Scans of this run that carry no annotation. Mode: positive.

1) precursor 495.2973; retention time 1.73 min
84.077, 8
154.101, 6
169.136, 5
178.078, 7
186.973, 5
187.143, 6
209.010, 6
220.086, 5
221.030, 7
239.107, 12
302.959, 5
363.079, 6
433.079, 6
442.420, 10
451.875, 6
466.258, 11
472.308, 6
477.259, 6
485.005, 8
492.158, 5
493.281, 19
495.298, 100

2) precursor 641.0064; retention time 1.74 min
143.048, 19
197.026, 15
246.010, 18
252.935, 17
267.954, 23
287.937, 19
308.962, 15
309.103, 25
324.976, 15
337.166, 24
364.036, 17
400.014, 20
427.667, 15
437.149, 17
477.998, 24
495.959, 23
538.015, 17
577.960, 15
600.328, 16
601.956, 27
602.023, 75
641.001, 100

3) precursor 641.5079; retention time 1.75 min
120.998, 27
249.042, 37
267.789, 28
287.953, 24
289.936, 24
294.110, 33
337.111, 32
347.057, 26
374.903, 25
399.922, 36
417.961, 27
436.767, 37
481.875, 27
518.004, 30
538.042, 28
540.018, 45
559.001, 25
582.014, 48
600.884, 24
602.029, 100
603.018, 40
604.470, 25

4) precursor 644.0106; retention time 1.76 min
183.974, 2
229.937, 2
247.885, 2
260.059, 2
287.943, 2
291.086, 2
325.061, 2
331.127, 2
335.865, 2
379.097, 2
416.000, 2
484.053, 2
497.188, 2
501.022, 2
526.955, 3
528.119, 2
602.026, 6
603.021, 2
604.548, 2
641.007, 11
641.510, 4
644.011, 100

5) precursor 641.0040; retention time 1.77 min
186.079, 18
189.007, 21
237.046, 16
289.948, 19
295.949, 19
297.980, 27
309.916, 18
318.981, 20
338.110, 18
371.047, 17
373.966, 23
502.019, 20
505.866, 15
510.819, 16
518.002, 21
520.005, 26
521.874, 17
525.163, 22
597.145, 16
602.023, 100
622.045, 32
641.011, 79

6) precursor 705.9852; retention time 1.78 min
84.909, 6
88.112, 7
143.000, 6
219.021, 5
246.918, 7
304.967, 9
312.036, 7
331.186, 6
381.009, 6
467.841, 5
541.734, 6
579.346, 5
600.926, 8
602.026, 7
607.735, 7
622.026, 11
644.007, 100
644.124, 5
645.002, 12
662.051, 5
687.374, 9
705.991, 24

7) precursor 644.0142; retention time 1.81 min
263.948, 2
278.979, 3
287.955, 2
296.935, 2
307.225, 2
352.935, 2
409.906, 3
450.909, 2
467.994, 3
468.913, 2
482.667, 3
507.962, 3
527.903, 3
539.528, 3
555.923, 3
578.834, 3
582.023, 4
622.042, 3
641.001, 17
641.462, 3
641.496, 4
644.012, 100

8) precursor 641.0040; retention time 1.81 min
227.922, 17
250.918, 33
270.308, 19
290.002, 17
291.951, 28
293.067, 16
297.994, 17
311.945, 22
393.951, 23
400.079, 18
452.841, 23
469.396, 15
479.962, 16
482.967, 16
534.894, 29
577.949, 16
581.953, 20
602.027, 50
613.110, 22
616.110, 18
622.016, 21
641.005, 100

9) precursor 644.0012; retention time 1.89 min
140.061, 13
154.884, 13
158.012, 13
158.930, 10
163.077, 14
250.920, 12
273.141, 13
273.981, 11
329.002, 13
449.979, 10
464.018, 11
509.891, 10
530.640, 13
537.976, 10
538.008, 13
560.025, 12
596.054, 10
602.027, 66
622.020, 13
640.910, 16
641.000, 100
642.015, 15

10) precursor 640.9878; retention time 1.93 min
132.985, 34
180.043, 41
246.920, 35
261.133, 39
270.942, 33
288.928, 52
353.885, 36
354.822, 36
384.724, 32
385.070, 35
409.745, 34
413.977, 32
450.019, 38
455.985, 39
504.018, 34
518.008, 68
535.091, 32
554.041, 33
560.025, 35
602.021, 100
604.032, 36
621.532, 32

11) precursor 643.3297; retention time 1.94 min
169.130, 27
199.108, 29
200.095, 29
230.975, 25
245.939, 27
248.960, 29
285.958, 24
289.948, 25
314.171, 62
390.015, 29
398.083, 29
504.251, 29
543.846, 33
554.963, 24
573.904, 26
582.012, 33
602.020, 81
631.705, 27
640.843, 24
641.014, 100
641.515, 41
643.333, 70

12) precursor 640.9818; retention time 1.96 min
140.113, 10
156.075, 14
167.942, 11
173.126, 12
199.108, 18
204.981, 10
233.084, 13
273.005, 13
277.051, 10
287.721, 14
318.288, 14
324.923, 14
399.341, 14
400.993, 10
410.405, 10
416.073, 13
502.929, 11
561.506, 11
562.006, 11
600.374, 10
602.020, 100
603.022, 14

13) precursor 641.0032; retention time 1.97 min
129.058, 22
170.961, 14
171.112, 20
173.129, 22
199.109, 26
227.929, 19
278.044, 22
279.968, 19
313.937, 18
324.955, 28
331.958, 16
332.950, 15
332.985, 18
343.004, 16
348.698, 24
445.087, 16
499.412, 18
523.887, 15
602.016, 72
622.033, 26
638.291, 16
641.010, 100

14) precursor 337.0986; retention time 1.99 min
120.072, 26
167.068, 25
176.093, 26
188.073, 21
199.032, 24
206.050, 24
206.117, 29
207.047, 17
215.037, 19
217.057, 26
218.126, 19
263.016, 23
274.911, 19
309.193, 25
313.208, 22
313.943, 19
319.006, 20
319.139, 17
319.202, 100
320.197, 37
333.026, 20
335.198, 17

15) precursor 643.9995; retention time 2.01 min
84.079, 15
90.975, 14
147.015, 14
204.084, 16
227.086, 15
256.968, 22
261.037, 15
296.952, 17
340.951, 15
377.264, 14
399.127, 15
514.520, 15
528.021, 15
568.525, 24
602.023, 82
618.000, 20
623.020, 19
631.398, 16
641.006, 100
641.511, 24
642.006, 34
642.265, 18

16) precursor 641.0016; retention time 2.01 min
87.996, 19
156.083, 16
247.944, 19
267.165, 18
278.072, 15
282.830, 15
285.946, 15
299.089, 25
301.041, 15
313.046, 14
337.106, 15
406.848, 14
433.949, 24
456.716, 16
464.917, 21
499.998, 17
541.005, 21
542.021, 15
582.033, 15
602.029, 67
637.259, 20
641.001, 100

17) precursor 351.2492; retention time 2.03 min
100.074, 11
148.902, 8
149.057, 9
164.991, 9
169.926, 13
176.047, 7
185.172, 15
189.054, 7
206.060, 9
206.118, 88
207.121, 16
228.918, 11
229.920, 10
271.233, 11
280.049, 7
292.968, 9
293.078, 12
332.235, 8
333.224, 8
348.737, 7
349.184, 14
351.250, 100

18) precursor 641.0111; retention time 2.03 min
116.069, 20
192.967, 18
204.088, 20
317.762, 18
369.861, 19
435.984, 18
436.051, 18
457.971, 16
474.556, 20
475.087, 32
478.994, 22
481.001, 20
499.992, 19
507.906, 20
519.994, 28
562.013, 19
582.018, 18
602.014, 93
603.039, 26
615.023, 17
622.043, 36
641.005, 100

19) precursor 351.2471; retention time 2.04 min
107.058, 6
121.064, 5
149.059, 15
154.072, 4
206.119, 100
207.123, 22
240.068, 5
288.933, 4
302.085, 6
333.227, 9
351.249, 35

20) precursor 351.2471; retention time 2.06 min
117.155, 4
128.107, 12
131.079, 4
206.119, 100
207.118, 9
315.967, 4
332.238, 4
333.107, 5
337.965, 4
349.001, 5
349.202, 6
351.248, 43

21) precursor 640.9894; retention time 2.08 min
167.033, 57
193.982, 51
243.942, 35
266.932, 38
270.942, 35
316.940, 41
340.079, 37
352.140, 38
355.147, 49
371.132, 40
392.988, 40
400.981, 38
426.008, 40
440.003, 35
451.051, 38
558.020, 35
567.016, 38
580.644, 53
584.568, 46
602.024, 100
603.019, 60
637.997, 46

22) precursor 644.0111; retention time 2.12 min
185.090, 3
205.049, 2
205.134, 2
229.990, 3
254.925, 3
335.946, 2
339.216, 2
401.938, 3
406.869, 2
412.131, 3
457.913, 3
463.079, 3
469.522, 3
477.157, 3
518.004, 4
540.019, 3
597.967, 4
602.019, 14
617.987, 3
636.967, 3
641.003, 18
644.010, 100

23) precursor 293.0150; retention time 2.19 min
109.061, 8
119.084, 7
147.059, 7
153.054, 8
163.121, 8
206.122, 7
207.124, 7
220.030, 7
226.074, 7
227.031, 8
241.036, 27
242.016, 7
242.048, 13
245.973, 7
247.058, 10
251.022, 7
259.018, 7
262.023, 10
269.003, 9
269.029, 10
271.068, 8
293.018, 100

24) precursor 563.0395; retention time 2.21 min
156.012, 7
157.021, 8
293.015, 100
294.019, 17
295.006, 10
296.013, 5
411.047, 4
439.201, 7

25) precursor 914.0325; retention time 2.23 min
80.951, 10
293.017, 100
294.009, 25
295.007, 18
312.018, 9
433.991, 8
501.467, 7
502.526, 7
515.753, 9
574.430, 7
607.967, 7
622.042, 12
644.002, 12
652.593, 7
686.272, 9
707.763, 7
717.848, 9
753.883, 7
756.191, 9
764.943, 9
799.872, 7
839.247, 9

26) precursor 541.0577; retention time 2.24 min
156.012, 70
177.973, 5
191.012, 4
200.073, 4
271.035, 100
271.119, 5
272.030, 11
273.031, 10
274.008, 5
288.937, 4
299.013, 4
338.968, 7
344.941, 5
354.197, 5
358.863, 5
363.019, 5
392.934, 5
423.159, 6
425.939, 5
477.999, 5
505.948, 6
518.692, 5

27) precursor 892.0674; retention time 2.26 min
156.012, 28
204.973, 5
271.030, 46
382.978, 4
455.982, 5
476.008, 6
516.700, 5
518.955, 5
525.072, 4
536.176, 4
540.002, 17
558.022, 5
584.826, 4
622.029, 100
623.017, 22
661.016, 6
677.473, 5
705.081, 5
707.648, 5
718.338, 5
746.429, 5
808.958, 5

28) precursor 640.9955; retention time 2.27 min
129.850, 27
247.942, 31
262.739, 32
306.971, 24
333.899, 28
345.026, 35
371.232, 30
373.953, 24
385.426, 23
394.988, 35
422.001, 25
429.475, 33
456.943, 44
518.010, 30
530.081, 34
540.017, 25
560.870, 28
573.734, 35
577.416, 34
581.871, 23
601.973, 37
602.030, 100

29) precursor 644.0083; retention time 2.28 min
127.082, 4
202.134, 4
280.954, 4
282.109, 5
309.953, 4
314.852, 5
341.051, 4
343.074, 4
358.121, 6
363.006, 5
370.011, 6
372.980, 5
455.729, 5
484.330, 4
495.297, 5
496.038, 4
555.236, 4
602.018, 7
640.688, 5
641.008, 11
641.505, 11
644.013, 100

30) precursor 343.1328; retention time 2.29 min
105.036, 43
113.055, 36
125.064, 23
130.071, 36
145.068, 31
163.076, 100
168.985, 40
191.179, 27
192.083, 39
214.987, 26
223.040, 26
226.060, 37
227.996, 60
238.091, 34
245.221, 43
291.018, 24
317.024, 29
318.951, 34
325.121, 44

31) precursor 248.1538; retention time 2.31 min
86.098, 4
91.050, 6
112.113, 15
113.072, 4
119.042, 4
129.138, 7
135.043, 5
147.044, 11
153.100, 5
155.117, 33
184.143, 5
210.070, 19
211.117, 8
212.178, 8
225.091, 100
226.101, 5
226.957, 5
229.204, 39
230.209, 7
239.108, 6
248.153, 49

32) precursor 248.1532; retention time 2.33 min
84.079, 8
112.114, 9
113.070, 6
129.139, 7
147.045, 5
155.117, 31
156.115, 4
197.127, 5
225.091, 100
226.094, 19
227.152, 5
229.203, 41
230.204, 5
239.108, 4
240.141, 11
248.152, 68

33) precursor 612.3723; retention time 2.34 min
118.085, 100
176.093, 9
246.165, 8
277.710, 13
285.937, 11
306.949, 13
308.215, 8
365.135, 14
371.112, 9
378.883, 8
381.076, 9
387.934, 8
442.812, 9
453.093, 8
458.062, 10
461.433, 9
495.302, 35
496.293, 18
505.218, 8
548.450, 11
553.487, 14
612.380, 10

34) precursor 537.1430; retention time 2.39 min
136.078, 5
179.042, 4
205.018, 28
223.030, 58
228.106, 4
240.977, 7
241.039, 76
242.042, 12
259.051, 8
263.153, 5
304.994, 5
370.238, 5
371.081, 90
372.083, 21
373.080, 6
389.093, 100
390.098, 12
395.017, 5
401.225, 4
412.128, 5
420.097, 5
534.229, 5

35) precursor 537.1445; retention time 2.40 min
97.019, 8
188.037, 8
198.027, 7
205.018, 40
223.031, 59
241.041, 100
241.224, 8
259.054, 13
265.166, 8
307.059, 7
330.211, 7
358.068, 7
370.951, 9
371.078, 59
372.081, 12
389.049, 12
389.094, 80
390.093, 18
391.097, 13
412.100, 8
518.233, 7
533.792, 8

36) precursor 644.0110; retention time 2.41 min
108.059, 3
132.081, 3
189.074, 3
215.905, 3
229.920, 3
246.148, 3
271.043, 3
273.074, 6
299.046, 3
390.949, 3
416.043, 3
448.998, 3
449.993, 3
463.179, 3
481.202, 3
541.891, 3
554.047, 3
602.019, 4
622.042, 5
641.003, 20
641.498, 4
644.009, 100

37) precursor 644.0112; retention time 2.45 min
95.912, 3
204.972, 2
210.967, 2
300.191, 2
320.151, 2
324.936, 2
361.913, 3
415.738, 2
432.789, 2
446.103, 2
449.098, 3
506.020, 4
507.014, 3
517.995, 4
521.172, 3
528.699, 2
602.028, 4
634.835, 2
637.977, 3
641.006, 15
641.508, 4
644.009, 100

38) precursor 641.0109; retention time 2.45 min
155.046, 40
167.003, 30
188.893, 30
189.970, 41
228.122, 30
327.048, 35
329.060, 41
339.942, 32
411.950, 33
417.989, 34
422.885, 48
447.913, 39
467.816, 33
470.524, 37
481.989, 43
532.990, 35
540.004, 30
564.789, 30
602.028, 93
603.028, 43
622.022, 32
641.011, 100

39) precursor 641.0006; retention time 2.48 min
141.069, 19
144.056, 16
197.132, 21
281.155, 21
308.858, 20
354.171, 19
357.978, 19
385.144, 20
393.970, 24
426.705, 17
448.535, 17
484.058, 19
496.011, 19
521.980, 21
540.082, 23
541.012, 17
558.905, 17
602.024, 62
604.066, 19
617.965, 17
638.663, 17
641.002, 100

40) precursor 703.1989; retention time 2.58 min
86.095, 15
162.055, 43
190.057, 10
192.904, 10
210.925, 9
334.089, 14
353.899, 10
444.828, 9
481.447, 10
522.487, 10
531.221, 9
540.032, 9
591.031, 9
606.142, 10
622.026, 13
643.903, 11
644.016, 100
645.006, 19
649.173, 9
667.197, 10
700.310, 10
703.196, 14

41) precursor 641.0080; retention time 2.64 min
125.994, 29
128.108, 40
236.083, 29
257.084, 27
307.017, 28
408.676, 31
411.270, 30
484.926, 36
498.320, 33
500.394, 29
511.472, 29
514.992, 38
521.998, 31
526.961, 29
550.972, 30
552.696, 31
570.954, 31
582.011, 42
602.030, 100
603.022, 42
622.035, 35
641.004, 99

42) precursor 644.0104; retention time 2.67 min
94.071, 3
195.026, 3
209.086, 3
232.922, 3
246.926, 4
325.977, 3
327.996, 3
363.998, 3
368.452, 4
485.062, 7
506.307, 4
513.954, 5
516.007, 3
523.321, 3
570.215, 3
585.650, 4
589.134, 3
622.046, 3
640.998, 17
641.231, 3
641.510, 7
644.013, 100

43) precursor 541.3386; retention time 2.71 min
86.097, 11
126.120, 5
137.084, 5
171.152, 9
200.956, 5
206.119, 19
284.079, 5
323.119, 5
356.192, 5
363.210, 5
375.273, 5
379.465, 5
432.496, 5
443.432, 5
467.224, 5
485.139, 6
497.014, 7
522.281, 5
523.228, 5
525.303, 5
539.247, 6
541.332, 100

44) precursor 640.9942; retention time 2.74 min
192.189, 24
217.117, 32
263.951, 26
314.951, 25
321.191, 24
358.964, 25
363.849, 24
393.974, 51
438.014, 29
476.304, 25
482.311, 26
513.590, 39
514.286, 25
538.005, 29
561.967, 30
567.056, 28
583.039, 25
584.577, 31
593.205, 27
602.026, 100
603.025, 55
637.970, 30

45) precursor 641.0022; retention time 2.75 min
97.028, 26
130.985, 30
143.121, 24
166.009, 30
227.110, 26
252.912, 35
254.930, 32
277.136, 27
347.034, 26
408.133, 27
408.867, 23
455.687, 41
455.991, 40
495.097, 37
502.536, 31
548.523, 32
597.578, 28
602.016, 92
605.035, 26
623.032, 25
625.084, 25
641.011, 100

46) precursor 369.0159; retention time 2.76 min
107.084, 55
194.952, 51
207.965, 100
223.143, 53
252.935, 60
254.919, 76
281.942, 71
288.159, 67
306.998, 51
307.992, 60
313.184, 64
331.130, 71
333.090, 55
339.759, 53
348.005, 98
348.413, 53
348.708, 53
349.006, 89
357.253, 65
367.135, 53
367.248, 53
369.017, 56

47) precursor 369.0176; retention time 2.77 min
117.094, 49
125.992, 45
127.083, 58
141.103, 39
147.113, 42
165.169, 38
168.970, 45
178.035, 42
189.062, 42
208.100, 52
209.967, 41
215.168, 45
244.922, 44
248.938, 48
270.102, 56
273.098, 46
285.957, 62
338.007, 62
349.003, 97
358.008, 100
367.156, 93
369.020, 41

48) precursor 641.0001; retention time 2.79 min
140.067, 15
307.994, 17
327.079, 14
354.036, 12
389.942, 11
424.823, 13
433.944, 20
439.261, 11
461.149, 11
474.455, 24
492.830, 12
498.315, 12
503.175, 13
506.810, 13
539.997, 13
542.014, 12
602.017, 53
603.027, 34
606.978, 19
618.909, 14
635.110, 15
641.001, 100

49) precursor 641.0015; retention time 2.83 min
185.945, 12
188.109, 22
205.987, 12
244.079, 13
246.929, 22
332.935, 11
374.052, 17
405.161, 14
456.938, 12
472.428, 16
511.172, 12
513.945, 12
517.999, 21
535.123, 17
536.448, 12
566.649, 14
582.019, 19
602.029, 26
627.321, 12
634.817, 15
637.325, 18
640.997, 100

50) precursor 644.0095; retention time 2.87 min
209.946, 6
214.023, 5
397.982, 6
407.091, 6
424.993, 5
450.920, 4
456.122, 5
464.256, 6
467.225, 5
469.013, 5
477.582, 5
532.056, 5
545.698, 4
600.023, 4
602.019, 9
603.026, 6
606.943, 5
622.019, 4
627.032, 7
640.997, 23
641.512, 8
644.010, 100

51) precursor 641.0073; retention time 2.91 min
180.112, 21
259.094, 14
332.087, 20
373.970, 15
406.207, 14
406.429, 14
415.084, 16
455.991, 15
456.032, 18
491.007, 23
497.194, 14
515.101, 14
528.242, 14
540.014, 22
542.011, 17
564.525, 15
592.628, 15
602.020, 17
603.052, 23
612.029, 15
637.972, 20
641.008, 100

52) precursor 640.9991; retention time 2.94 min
157.070, 28
167.936, 24
207.960, 24
278.096, 24
290.928, 27
292.958, 23
295.078, 42
297.079, 25
330.953, 33
331.961, 24
478.977, 25
484.466, 26
561.395, 25
563.001, 27
569.250, 24
598.950, 31
602.025, 100
603.922, 24
615.368, 36
620.974, 27
638.998, 29
640.996, 80

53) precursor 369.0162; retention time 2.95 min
100.969, 43
135.117, 71
164.018, 35
190.948, 36
210.076, 32
220.150, 35
224.093, 36
238.938, 47
244.936, 33
247.935, 61
257.058, 39
274.933, 33
285.964, 35
324.757, 37
329.012, 33
338.996, 32
340.009, 35
341.900, 33
348.005, 100
349.007, 89
358.007, 48
360.011, 59

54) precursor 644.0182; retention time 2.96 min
135.060, 4
144.070, 4
181.193, 4
188.987, 4
263.075, 4
285.025, 5
295.184, 5
324.100, 7
328.000, 6
404.688, 4
452.140, 5
455.980, 5
456.526, 5
509.973, 6
561.092, 6
562.024, 4
597.950, 5
602.013, 7
634.290, 4
641.005, 11
641.519, 8
644.010, 100

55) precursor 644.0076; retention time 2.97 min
164.017, 3
179.960, 3
186.014, 3
194.886, 3
215.083, 3
238.102, 3
238.995, 3
271.957, 3
370.052, 3
371.073, 4
372.808, 3
506.999, 4
527.029, 3
546.968, 4
550.038, 3
583.239, 3
601.011, 3
602.027, 7
621.217, 3
641.004, 18
641.495, 4
644.014, 100

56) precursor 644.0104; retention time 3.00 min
205.033, 3
223.113, 4
256.147, 3
299.981, 3
307.088, 3
328.994, 3
347.995, 3
383.853, 3
454.530, 3
483.032, 4
502.044, 4
510.618, 3
511.801, 4
535.770, 4
570.652, 3
574.980, 3
602.028, 9
640.732, 3
641.000, 15
641.491, 6
641.989, 3
644.011, 100

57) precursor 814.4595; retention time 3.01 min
140.072, 9
194.103, 12
325.156, 9
325.913, 14
339.235, 10
371.090, 10
399.089, 9
411.081, 9
434.145, 9
436.279, 13
448.010, 9
474.846, 9
593.387, 16
602.027, 11
603.593, 12
668.714, 11
718.513, 12
721.624, 13
733.193, 9
754.429, 29
755.459, 18
814.460, 100

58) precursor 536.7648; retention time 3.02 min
112.080, 8
141.072, 9
143.083, 13
259.073, 11
280.045, 12
282.878, 10
325.071, 8
327.292, 8
371.211, 8
391.668, 8
400.163, 8
403.037, 9
419.170, 10
445.060, 11
445.111, 10
461.749, 13
489.171, 9
517.281, 11
521.906, 9
527.762, 100
528.271, 73
528.769, 13

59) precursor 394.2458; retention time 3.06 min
86.092, 52
139.035, 54
162.038, 69
206.127, 42
207.111, 46
223.016, 48
229.155, 100
229.928, 46
230.050, 54
245.070, 42
251.964, 42
297.997, 52
298.976, 52
328.695, 58
329.178, 55
337.101, 68
341.004, 45
360.011, 44
367.014, 69
377.029, 56
387.008, 79
392.186, 72

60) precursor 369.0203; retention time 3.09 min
137.057, 32
138.989, 29
142.010, 37
159.086, 28
199.011, 28
205.164, 28
243.884, 27
243.941, 32
268.939, 28
269.951, 34
291.761, 47
301.097, 41
316.869, 35
323.114, 29
327.403, 32
328.996, 35
329.125, 48
345.015, 33
348.010, 71
349.010, 100
350.405, 32
369.020, 28

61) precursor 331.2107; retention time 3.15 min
124.081, 4
131.072, 6
140.067, 5
146.081, 6
149.058, 10
150.062, 5
168.106, 4
196.947, 6
205.051, 7
240.089, 5
246.916, 5
253.931, 5
265.909, 5
270.891, 4
271.102, 10
272.879, 4
300.953, 5
306.116, 5
318.108, 5
320.935, 4
329.194, 15
331.208, 100

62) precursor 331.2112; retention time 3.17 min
84.959, 6
99.988, 7
110.071, 8
149.060, 12
151.045, 10
161.040, 14
182.998, 7
189.093, 7
192.928, 8
201.083, 6
203.060, 8
222.894, 7
236.065, 6
245.953, 9
256.914, 6
287.283, 6
294.145, 9
295.103, 11
304.244, 6
312.172, 8
329.195, 21
331.209, 100

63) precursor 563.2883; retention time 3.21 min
137.971, 18
166.083, 16
229.067, 15
255.214, 19
353.209, 15
374.236, 16
391.011, 17
398.901, 16
439.482, 18
457.203, 20
458.214, 25
499.115, 16
510.423, 19
511.840, 16
526.748, 20
527.269, 16
534.630, 19
535.767, 100
536.766, 29
560.280, 18
561.272, 20
561.772, 18

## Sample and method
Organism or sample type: Homo sapiens
MS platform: impact
Preparation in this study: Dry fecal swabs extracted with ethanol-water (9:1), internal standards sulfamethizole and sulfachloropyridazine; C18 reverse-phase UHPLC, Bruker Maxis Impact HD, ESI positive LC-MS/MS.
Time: day 18
Method: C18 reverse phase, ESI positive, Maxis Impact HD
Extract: ethanol-water (9:1)
Material: feces
Clinical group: healthy
Project: Malawi Legume Study
Keywords: Stool, metabolomics
